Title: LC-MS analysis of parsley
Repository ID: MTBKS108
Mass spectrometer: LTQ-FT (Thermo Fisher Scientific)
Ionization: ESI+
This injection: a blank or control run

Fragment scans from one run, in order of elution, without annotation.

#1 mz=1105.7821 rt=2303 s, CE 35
1078.9545 100
1087.5947 22
1088.2371 65
1096.5295 19

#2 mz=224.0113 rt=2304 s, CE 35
108.9989 2
152.0150 6
153.0724 14
164.1326 1
165.0571 2
166.9219 1
180.1835 2
181.0625 2
182.9385 100
187.0660 2
195.9313 4
200.8574 6
203.1451 2
204.1231 2
205.0835 6
205.9780 7
207.1020 25
208.0594 5
208.7539 3

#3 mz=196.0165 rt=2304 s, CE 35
83.9549 1
89.0854 6
95.0463 2
109.9771 3
111.0039 2
132.9576 9
138.0654 100
139.0923 18
152.0587 8
154.9320 89
161.1034 1
165.0300 2
166.9984 1
167.9700 3
172.9735 4
176.9713 6
177.9833 9
179.1708 1

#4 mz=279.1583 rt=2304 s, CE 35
91.1055 1
149.0474 37
164.1385 2
167.0047 50
168.7938 1
175.0400 1
177.0876 2
191.1873 2
201.1623 4
204.8341 100
219.2257 6
221.1146 4
232.9364 5
236.8868 6
237.9579 26
243.1677 2
251.2867 5
252.2204 2
254.7869 2
256.0596 1
261.1524 17
262.1502 2
265.0247 2

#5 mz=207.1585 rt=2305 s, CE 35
89.0491 13
95.0427 1
97.0170 1
106.9355 1
122.9809 2
132.9818 49
136.9994 1
145.0942 28
151.0749 100
160.9552 1
165.1246 2
165.9192 4
179.0757 2
189.0818 7

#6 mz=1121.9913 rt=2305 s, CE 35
535.1121 4
583.0540 8
621.4507 5
666.1626 4
675.0796 3
678.1338 12
678.8893 17
745.9707 7
756.1631 9
765.8726 22
778.2988 28
787.1798 8
790.1471 8
791.2676 4
857.8805 3
878.3750 50
880.2267 5
890.2753 36
890.9314 16
954.3816 5
970.3512 2
989.9447 100
990.5455 76
991.2153 16
997.5227 3
1075.7795 7
1103.7289 7

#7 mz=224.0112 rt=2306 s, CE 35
92.0121 1
145.0712 1
153.0375 8
178.0191 1
180.0839 4
182.9691 100
187.1989 2
196.2255 3
205.1470 5
206.0168 11
207.1591 15
208.0867 3

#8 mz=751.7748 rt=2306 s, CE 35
478.4148 60
621.0251 36
637.8261 41
643.2449 52
655.2852 40
657.3698 66
661.7891 53
672.9516 28
687.6076 37
689.9094 63
693.8221 17
698.9905 41
705.6640 27
708.7867 20
715.8961 70
716.7984 44
725.3055 58
734.0895 100
734.9648 64

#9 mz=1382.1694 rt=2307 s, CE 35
1312.5294 100

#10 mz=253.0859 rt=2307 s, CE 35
95.0355 5
102.8536 7
105.1018 3
109.0920 2
123.0600 3
126.1333 2
128.1460 3
140.9859 3
150.9961 48
164.1869 2
171.1142 9
173.0382 5
175.0443 7
177.0506 17
179.1435 2
193.1488 3
195.1785 12
197.1361 21
198.0216 3
199.1685 2
207.0700 13
207.8791 2
209.0134 11
210.1034 9
211.9959 22
212.9473 3
217.0462 5
225.2561 30
226.0308 2
232.2432 8
234.9633 100
238.1205 3
238.9731 5
242.9583 3
244.1073 3
250.9478 5

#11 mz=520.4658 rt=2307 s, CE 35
184.8749 14
209.1539 15
219.0226 9
250.2701 5
313.0934 39
370.1679 22
394.1178 13
403.7137 34
436.9943 18
438.9882 7
439.9316 14
445.3006 6
456.9557 21
461.4559 24
475.1770 18
477.1302 13
478.8002 100
482.9260 7
484.8680 16
485.9066 48
492.8001 14
501.7375 11
502.5909 41
503.4356 41
518.0838 35

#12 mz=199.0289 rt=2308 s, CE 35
66.9681 4
69.0532 11
72.0203 4
73.9678 1
79.0328 5
80.9167 10
82.1171 2
83.0072 18
84.0484 3
86.0980 5
92.9949 10
95.1075 7
95.9464 2
97.0235 21
97.9925 3
101.0105 1
107.0275 12
111.0503 14
111.9924 1
114.0847 10
121.0188 12
122.0298 1
123.0460 1
125.0920 5
128.1503 5
139.0349 2
140.1433 1
142.0914 2
142.9776 1
154.1574 1
156.0900 4
157.9234 100
163.1533 2
181.1490 5
